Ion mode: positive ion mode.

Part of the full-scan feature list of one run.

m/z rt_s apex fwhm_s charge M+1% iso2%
613.121 113 2.3e2 3 - - -
484.088 113 1.3e2 4 - - -
355.061 113 6.3e1 4 - - -
307.068 113 3.6e2 3 1 27 -
165.055 113 3.3e2 3 1 14 -
136.078 113 1.8e2 3 - - -
484.097 113 1.1e2 5 - - -
101.028 114 1.5e2 3 - - -
289.962 114 8.7e1 3 - - -
348.057 118 2.0e2 3 - - -
132.104 118 2.5e2 3 - - -
269.101 119 3.2e2 2 - - -
136.065 119 2.5e2 3 1 10 -
132.102 123 3.8e2 3 1 9 -
152.059 123 7.3e1 3 - - -
229.150 130 8.5e1 4 - - -
120.084 153 4.1e2 4 - - -
166.083 153 5.9e2 2 - - -
167.092 153 1.0e2 3 - - -
220.114 163 3.8e2 3 - - -
219.131 164 1.2e2 2 - - -
158.964 165 9.4e1 66 - - -
203.137 171 6.8e1 2 - - -
474.149 176 2.7e2 3 - - -
113.969 183 6.4e1 90 - - -
501.095 183 8.6e1 3 - - -
448.171 189 2.9e2 3 1 26 5
188.068 192 3.5e2 3 1 14 -
205.095 192 1.5e2 3 - - -
158.963 200 9.3e1 16 - - -
231.168 201 1.2e2 3 - - -
611.132 211 6.4e1 4 - - -
581.109 216 2.6e3 3 1 31 10
177.055 219 6.5e1 3 - - -
583.120 228 2.3e2 3 - - -
408.159 231 9.4e1 3 - - -
563.115 231 6.6e1 4 - - -
581.110 232 2.6e3 3 1 32 -
613.100 232 6.9e1 7 - - -
565.116 233 2.7e3 3 1 32 8
547.116 233 6.5e1 2 - - -
723.040 234 6.8e1 3 1 33 -
612.126 235 2.8e3 3 1 29 -
449.084 235 1.9e2 3 - - -
664.026 235 1.7e2 4 - - -
665.039 235 1.5e2 3 1 38 -
643.109 235 1.3e2 4 - - -
610.115 236 1.7e2 4 - - -
609.104 236 8.5e1 4 - - -
595.128 240 1.5e2 3 1 31 -
565.117 244 2.0e3 3 1 32 7
245.181 244 9.2e1 3 - - -
729.991 245 1.4e2 5 - - -
727.159 245 6.3e1 4 - - -
340.060 245 6.1e2 4 1 22 -
437.968 245 1.2e2 3 - - -
433.997 246 9.3e1 3 - - -
787.180 246 6.7e1 3 - - -
449.079 247 1.9e3 3 1 29 8
565.116 250 3.3e3 4 1 35 10
547.115 250 1.0e2 5 1 36 -
236.176 256 3.2e2 4 - - -
596.133 257 3.4e3 3 1 31 7
648.036 257 2.3e2 4 - - -
1243.144 257 1.4e2 3 1 45 33
617.107 257 1.3e2 3 - - -
649.038 258 1.7e2 4 - - -
480.196 260 3.8e2 3 1 30 -
565.120 263 1.6e2 3 - - -
811.049 263 6.2e1 3 - - -
757.142 264 2.9e3 4 1 46 15
626.141 265 3.2e3 3 1 31 -
787.151 265 2.5e3 3 1 39 13
482.215 265 1.8e2 4 - - -
678.044 265 1.5e2 3 - - -
647.115 265 9.6e1 3 1 38 -
1303.148 265 7.7e1 4 - - -
480.195 267 3.3e2 3 1 22 -
683.098 271 6.3e2 3 1 27 -
653.089 271 8.2e1 3 1 35 -
433.092 273 5.2e2 3 - - -
503.165 279 2.8e2 3 - - -
311.117 279 1.2e2 3 - - -
520.162 279 9.3e1 4 - - -
341.122 279 8.0e1 3 - - -
323.119 279 7.4e1 4 - - -
358.127 279 7.3e1 3 - - -
538.192 279 6.5e1 3 - - -
503.161 280 3.3e2 3 - - -
757.142 280 1.8e2 3 1 36 -
787.148 281 6.6e1 4 - - -
147.046 281 1.8e2 3 - - -
463.099 283 4.7e2 3 1 26 5
449.086 284 2.1e2 3 - - -
321.049 286 1.1e2 3 - - -
147.047 290 6.7e1 3 - - -
801.168 291 4.6e3 3 1 40 14
741.151 291 3.4e3 3 1 41 12
331.067 292 5.0e2 2 1 19 -
493.105 292 4.9e2 3 1 26 -
177.057 292 6.4e1 4 - - -
771.153 292 8.3e3 4 1 36 11
825.074 293 1.1e2 4 - - -
793.137 293 8.1e1 4 - - -
655.148 295 2.3e2 3 - - -
347.066 295 6.9e1 4 1 14 -
347.064 299 7.3e1 3 - - -
671.143 300 9.0e1 4 - - -
639.151 302 4.8e2 3 1 36 -
347.064 305 8.5e1 4 - - -
577.114 305 1.5e2 4 1 39 -
509.101 305 6.8e1 3 - - -
741.153 307 4.3e2 3 1 34 12
317.020 307 7.7e1 5 - - -
771.160 310 3.3e2 4 1 41 -
353.073 314 2.0e2 4 - - -
859.129 316 5.1e2 3 1 42 13
588.044 317 7.2e1 4 - - -
493.096 318 3.5e3 3 1 36 -
495.113 318 3.4e2 4 - - -
986.193 318 3.0e2 4 1 36 -
1038.090 318 9.2e1 3 - - -
492.101 318 8.6e1 5 - - -
829.118 318 7.8e1 5 1 51 -
986.182 318 2.3e2 4 1 47 -
463.099 319 1.9e2 3 1 25 -
831.174 330 1.7e2 3 1 46 -
493.106 331 2.8e2 4 - - -
689.163 332 3.0e2 3 1 38 13
802.167 340 6.9e1 3 - - -
689.162 343 3.9e2 3 1 40 -
411.021 347 1.3e2 3 - - -
113.969 367 7.1e1 124 - - -
111.024 405 6.8e1 93 - - -
113.969 412 6.9e1 29 - - -
113.969 420 6.6e1 27 1 15 -
130.971 423 6.9e1 186 - - -
331.066 425 7.6e2 3 1 22 -
527.122 426 3.0e2 3 1 25 -
364.118 429 2.2e2 5 - - -
681.368 429 1.7e2 2 - - -
275.187 430 8.9e2 3 - - -
710.319 430 7.4e2 3 - - -
293.199 430 7.0e2 3 1 24 -
351.198 430 6.8e2 4 - - -
711.325 430 5.6e2 3 1 32 45
195.136 430 2.7e2 4 1 17 -
276.196 430 2.3e2 4 1 15 -
352.207 430 1.7e2 3 - - -
383.135 430 1.5e2 3 - - -
149.133 430 1.2e2 4 - - -
679.392 430 1.2e2 3 - - -
715.326 430 1.1e2 2 - - -
385.138 430 8.1e1 4 - - -
159.120 430 6.1e1 3 - - -
266.053 430 9.1e1 5 - - -
497.116 432 7.2e1 4 - - -
527.123 438 2.1e2 2 1 32 -
158.963 444 1.4e2 313 - - -
113.969 449 6.6e1 93 - - -
128.955 453 6.1e1 27 - - -
266.057 455 1.1e2 5 - - -
307.076 455 1.1e2 4 - - -
714.350 456 6.9e2 3 1 73 22
353.214 456 6.6e2 3 - - -
295.215 456 5.9e2 2 - - -
277.207 456 3.9e2 4 1 19 3
195.134 456 3.5e2 3 1 14 -
717.357 456 2.5e2 3 1 37 -
149.134 456 1.7e2 4 - - -
354.222 456 1.4e2 2 - - -
296.222 456 1.4e2 2 - - -
366.135 456 1.1e2 4 - - -
507.338 456 9.2e1 2 - - -
683.425 456 8.7e1 3 1 51 -
177.127 456 7.9e1 3 - - -
387.148 456 7.8e1 3 - - -
385.150 456 1.3e2 3 - - -
213.145 456 8.9e1 3 - - -
111.023 459 7.0e1 42 - - -
238.063 461 1.2e2 4 - - -
179.140 462 4.4e2 2 1 17 -
161.131 462 3.2e2 4 1 18 -
482.205 462 3.2e2 3 - - -
483.211 462 1.8e2 3 - - -
269.077 462 1.4e2 3 - - -
279.083 462 1.3e2 3 - - -
485.219 462 7.7e1 3 - - -
567.278 477 1.6e2 4 - - -
549.272 477 3.3e2 4 1 34 -
567.286 477 1.9e2 3 - - -
638.199 477 1.3e2 3 1 55 19
531.267 477 6.8e1 3 - - -
130.971 503 6.2e1 114 - - -
432.215 546 3.2e2 7 - - -
409.143 547 2.4e2 6 1 22 -
795.272 547 8.3e1 3 - - -
121.070 547 7.0e1 5 1 7 -
267.117 547 6.9e1 6 - - -
387.160 547 9.0e2 5 1 31 -
105.075 547 1.3e2 4 - - -
404.191 547 1.2e2 4 - - -
474.223 547 7.8e1 5 - - -
418.200 548 1.6e2 4 - - -
158.963 581 1.2e2 29 - - -
337.222 615 6.6e1 10 - - -
699.310 618 2.2e2 8 1 40 -
497.281 618 1.1e2 7 - - -
694.351 619 1.4e2 8 1 37 13
730.234 619 9.2e1 7 - - -
367.130 619 7.2e1 8 2 48 -
659.324 619 1.0e2 8 - - -
730.242 619 8.2e1 7 - - -
353.254 620 2.9e2 8 1 25 -
261.216 620 6.5e1 8 - - -
731.240 622 6.2e1 7 - - -
700.304 622 8.3e1 3 - - -
381.244 623 6.4e1 9 - - -
476.253 626 1.0e2 9 - - -
518.293 629 4.0e2 9 1 33 -
694.351 634 1.6e2 9 1 46 16
353.254 635 3.3e2 8 1 30 -
261.215 635 6.2e1 6 - - -
699.307 636 2.9e2 8 1 41 -
730.236 636 1.1e2 9 - - -
700.316 637 1.0e2 7 - - -
335.245 637 7.5e1 8 - - -
518.293 643 3.1e2 9 1 28 -
158.964 643 7.6e1 3 - - -
158.964 650 7.8e1 33 - - -
277.208 658 3.2e2 9 1 23 -
333.229 669 2.7e2 9 1 25 -
527.198 669 6.8e1 8 1 31 -
487.218 669 6.2e1 7 - - -
527.205 670 6.2e1 7 1 34 -
478.266 672 3.1e2 9 1 28 6
520.306 675 8.6e2 9 1 31 -
579.245 678 1.6e2 9 1 26 10
353.254 680 1.2e2 9 - - -
537.273 680 6.2e1 6 - - -
522.257 682 1.3e2 3 - - -
522.251 683 1.2e2 4 1 28 -
478.265 687 4.0e2 9 1 26 -
487.217 687 1.1e2 9 - - -
469.205 688 6.3e1 7 - - -
333.229 689 6.8e1 9 1 28 -
520.307 690 8.1e2 9 1 32 -
335.246 692 2.0e2 8 - - -
537.270 694 1.1e2 10 - - -
353.254 696 1.6e2 10 - - -
337.260 702 7.7e1 9 - - -
279.220 705 9.6e1 6 - - -
335.247 717 8.9e1 6 - - -
454.268 727 1.2e2 8 - - -
496.311 729 4.1e2 8 1 27 -
522.325 734 1.2e2 9 - - -
522.327 750 8.8e1 6 - - -
522.319 751 8.7e1 9 - - -
337.260 779 1.1e2 10 1 24 -
337.263 797 7.1e1 14 - - -
465.239 817 1.4e2 8 - - -
311.247 817 4.0e2 14 1 27 -
465.232 817 1.4e2 7 1 30 -
505.227 817 1.4e2 12 - - -
539.159 817 9.1e1 12 1 35 45
447.230 818 1.2e2 13 - - -
312.248 821 8.1e1 6 1 23 -
184.986 828 6.3e1 10 - - -
100.514 841 6.7e1 81 - - -
111.525 872 6.2e1 54 - - -
465.237 880 1.6e2 22 - - -
637.272 880 6.2e1 3 1 39 -
505.225 883 1.1e2 12 - - -
447.224 883 1.8e2 9 - - -
505.224 890 1.0e2 9 - - -
507.245 901 1.2e2 4 - - -
243.881 901 9.6e1 22 - - -
186.980 902 7.3e1 6 - - -
140.999 904 9.1e1 19 - - -
243.884 906 7.7e1 6 - - -
111.524 906 1.6e2 9 - - -
541.178 906 7.0e1 15 - - -
186.982 906 6.6e1 17 - - -
112.522 907 9.5e1 41 - - -
313.263 908 1.4e2 29 - - -
113.020 908 9.3e1 45 - - -
112.019 909 4.6e2 51 - - -
115.970 909 6.1e1 32 - - -
145.959 909 6.1e1 43 - - -
111.020 910 8.1e2 59 - - -
139.991 910 2.0e2 50 - - -
143.964 910 1.3e2 55 - - -
141.985 910 1.1e2 17 - - -
507.241 912 1.8e2 28 1 29 -
184.985 913 1.4e2 27 - - -
243.880 913 9.3e1 20 - - -
111.525 914 1.6e2 48 - - -
141.988 914 1.1e2 3 - - -
100.514 915 2.2e2 48 - - -
799.467 916 6.7e1 7 1 47 -
100.018 917 6.4e1 45 - - -
559.099 918 6.7e1 3 1 55 -
593.244 918 6.4e1 4 - - -
799.480 918 6.2e1 13 1 60 -
140.998 919 8.2e1 20 - - -
184.985 921 1.2e2 12 - - -
427.277 921 6.5e1 10 - - -
141.985 924 9.5e1 7 - - -
243.884 924 6.3e1 4 - - -
507.236 925 8.5e1 4 - - -
383.259 927 6.6e1 9 1 34 -
550.495 928 7.4e1 13 1 39 -
552.522 928 6.7e1 6 - - -
141.987 929 8.8e1 7 - - -
536.484 929 6.8e1 17 - - -
550.500 931 7.7e1 5 - - -
538.503 932 7.5e1 36 - - -
580.541 932 7.1e1 11 - - -
564.509 932 7.5e1 9 - - -
243.878 932 6.2e1 16 1 20 -
592.537 934 7.3e1 14 - - -
552.517 934 8.6e1 9 1 44 -
141.987 935 7.7e1 16 - - -
564.518 936 8.3e1 3 - - -
550.493 937 6.8e1 4 - - -
566.532 938 7.8e1 15 - - -
592.530 938 7.5e1 3 - - -
596.572 939 6.3e1 18 - - -
594.557 939 7.7e1 15 - - -
932.571 940 6.5e1 8 - - -
636.600 941 6.1e1 17 - - -
937.514 941 2.7e2 10 1 47 -
184.984 941 8.6e1 21 - - -
580.547 942 8.3e1 7 - - -
554.529 942 6.7e1 15 - - -
576.513 943 8.0e1 27 - - -
564.510 944 7.6e1 6 - - -
634.589 944 7.0e1 10 1 51 -
582.552 944 7.3e1 12 - - -
622.580 945 7.0e1 19 - - -
552.511 946 8.9e1 10 1 39 -
638.614 946 6.1e1 7 1 39 -
606.559 947 8.9e1 35 - - -
566.529 947 8.7e1 12 1 52 -
562.497 948 6.8e1 49 - - -
552.521 948 8.7e1 8 - - -
604.538 949 7.2e1 20 - - -
582.556 949 6.7e1 2 - - -
636.589 949 6.3e1 10 - - -
580.537 950 8.1e1 5 - - -
578.528 951 9.4e1 22 - - -
548.482 951 6.1e1 18 - - -
590.530 951 7.8e1 13 - - -
554.528 951 7.5e1 11 - - -
638.599 951 6.7e1 11 - - -
638.612 952 6.2e1 8 - - -
564.514 952 9.1e1 40 - - -
552.512 952 8.1e1 11 - - -
580.545 953 1.0e2 30 - - -
550.500 954 8.9e1 23 - - -
568.541 954 8.0e1 9 - - -
650.615 955 6.2e1 31 - - -
441.292 956 7.5e1 20 - - -
622.588 956 7.8e1 22 - - -
540.509 956 6.4e1 12 - - -
618.554 957 8.0e1 48 - - -
606.549 957 8.5e1 8 - - -
284.286 958 1.3e2 4 - - -
604.540 958 8.0e1 6 - - -
634.581 959 6.8e1 20 - - -
588.508 959 6.2e1 7 - - -
540.521 960 6.2e1 9 - - -
596.573 961 7.2e1 5 - - -
662.610 961 6.5e1 12 - - -
310.298 962 5.4e2 5 - - -
311.305 962 1.4e2 4 - - -
594.557 962 1.0e2 24 - - -
636.596 962 7.9e1 15 - - -
566.527 963 9.5e1 32 - - -
568.541 963 8.8e1 13 - - -
608.568 963 8.7e1 38 - - -
582.557 963 7.6e1 20 - - -
552.518 964 8.7e1 14 - - -
646.586 964 6.6e1 11 - - -
638.614 964 6.1e1 9 - - -
590.519 965 7.6e1 10 - - -
576.516 966 7.0e1 6 - - -
536.486 967 6.3e1 22 - - -
620.570 967 8.6e1 15 - - -
578.527 968 8.7e1 20 - - -
648.597 968 7.3e1 17 - - -
554.529 968 7.2e1 24 - - -
646.572 968 7.0e1 6 - - -
624.595 968 6.4e1 6 - - -
650.609 969 6.3e1 11 - - -
592.539 970 9.3e1 31 - - -
144.986 970 6.7e1 23 - - -
602.529 970 6.3e1 7 - - -
662.604 970 6.1e1 5 - - -
604.543 971 9.1e1 16 - - -
